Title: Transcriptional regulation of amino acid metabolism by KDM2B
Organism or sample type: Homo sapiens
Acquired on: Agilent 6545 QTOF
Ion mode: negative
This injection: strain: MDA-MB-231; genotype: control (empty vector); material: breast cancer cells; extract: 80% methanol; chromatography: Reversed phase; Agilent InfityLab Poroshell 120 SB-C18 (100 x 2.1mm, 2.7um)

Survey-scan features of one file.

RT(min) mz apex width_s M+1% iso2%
16.98 128.996 4.9e4 7 - -
16.99 195.810 1.2e5 116 - -
17.00 343.249 4.6e4 7 - -
17.02 146.030 4.3e4 7 - -
17.02 337.200 3.8e4 3 - -
17.03 451.038 4.3e4 26 - -
17.05 199.804 7.1e4 95 - -
17.06 321.210 4.1e4 5 - -
17.09 379.157 7.9e4 16 22 -
17.09 129.020 5.0e4 3 - -
17.11 397.227 2.4e5 6 20 -
17.12 291.066 1.5e5 4 - -
17.12 160.975 4.0e4 4 - -
17.13 315.254 1.2e5 7 21 -
17.15 417.017 3.7e4 7 - -
17.16 146.030 4.6e4 8 - -
17.18 443.350 1.3e5 4 - -
17.18 413.025 3.9e4 90 - -
17.20 161.023 4.3e4 6 - -
17.21 288.034 4.5e4 9 - -
17.22 257.212 2.0e5 4 16 -
17.22 283.228 4.0e4 5 - -
17.23 285.243 4.3e4 4 - -
17.23 479.033 3.7e4 32 - -
17.25 441.253 9.4e4 6 23 -
17.25 277.192 4.2e4 108 - -
17.26 421.227 1.0e5 6 29 -
17.27 128.996 4.7e4 5 - -
17.30 297.244 1.7e5 4 - -
17.30 465.289 5.5e4 6 29 -
17.30 417.000 3.8e4 8 - -
17.31 540.332 6.4e4 4 33 -
17.31 265.148 6.0e4 10 - -
17.33 485.278 3.8e4 6 34 -
17.35 383.317 4.3e4 6 - -
17.37 323.190 1.3e5 5 17 -
17.37 339.215 8.3e4 4 - -
17.37 317.234 7.2e4 4 - -
17.37 417.017 3.7e4 5 - -
17.38 327.254 9.2e4 4 30 -
17.38 160.975 4.3e4 11 - -
17.39 613.429 3.7e4 21 - -
17.44 297.244 2.4e5 4 21 -
17.44 343.249 4.2e4 5 - -
17.47 283.228 1.3e5 4 23 -
17.48 299.259 2.0e5 4 24 -
17.50 313.238 5.4e4 8 21 -
17.50 451.307 4.7e4 4 - -
17.54 540.332 1.5e5 5 32 -
17.54 479.033 3.9e4 17 - -
17.56 474.286 1.3e5 15 19 -
17.60 445.012 4.1e4 7 - -
17.60 335.189 4.0e4 6 - -
17.61 571.419 5.6e4 25 - -
17.62 433.334 4.4e4 7 39 -
17.63 285.207 1.3e5 4 23 -
17.63 312.254 6.2e4 4 - -
17.63 449.006 3.9e4 16 - -
17.64 299.259 2.0e5 4 17 -
17.64 367.216 8.8e4 6 19 -
17.66 297.243 3.4e5 4 19 -
17.66 343.249 4.9e4 11 - -
17.68 102.955 1.1e5 141 - -
17.68 201.022 4.3e4 7 - -
17.69 279.053 4.5e4 13 - -
17.70 331.046 4.0e4 10 - -
17.73 445.032 4.2e4 23 - -
17.74 253.010 4.1e4 91 - -
17.74 495.028 3.9e4 144 - -
17.74 417.017 3.8e4 19 - -
17.76 435.008 4.2e4 60 - -
17.76 403.021 3.9e4 27 - -
17.77 341.270 8.3e4 4 22 -
17.77 393.172 7.2e4 13 23 -
17.77 415.021 5.6e4 119 - -
17.77 279.048 5.1e4 23 - -
17.77 613.364 4.3e4 9 - -
17.77 283.000 4.3e4 36 - -
17.79 397.030 4.2e4 84 - -
17.79 349.056 4.0e4 5 - -
17.79 311.014 3.6e4 14 - -
17.83 495.318 5.3e4 77 - -
17.83 411.243 4.3e4 7 - -
17.83 451.002 4.0e4 3 - -
17.84 419.302 4.0e4 4 - -
17.86 571.497 7.5e4 14 42 30
17.86 163.039 6.8e4 7 - -
17.87 265.148 4.1e4 6 - -
17.87 361.012 3.9e4 192 - -
17.87 403.002 3.8e4 14 - -
17.88 497.024 4.3e4 99 - -
17.90 400.343 4.8e4 5 - -
17.90 451.038 4.6e4 8 - -
17.90 583.534 4.4e4 21 - -
17.90 110.984 4.3e4 35 - -
17.91 343.249 4.9e4 8 - -
17.93 582.530 2.3e5 24 - -
17.93 435.211 1.5e5 9 27 -
17.93 391.252 9.3e4 48 - -
17.94 553.496 5.0e4 14 - -
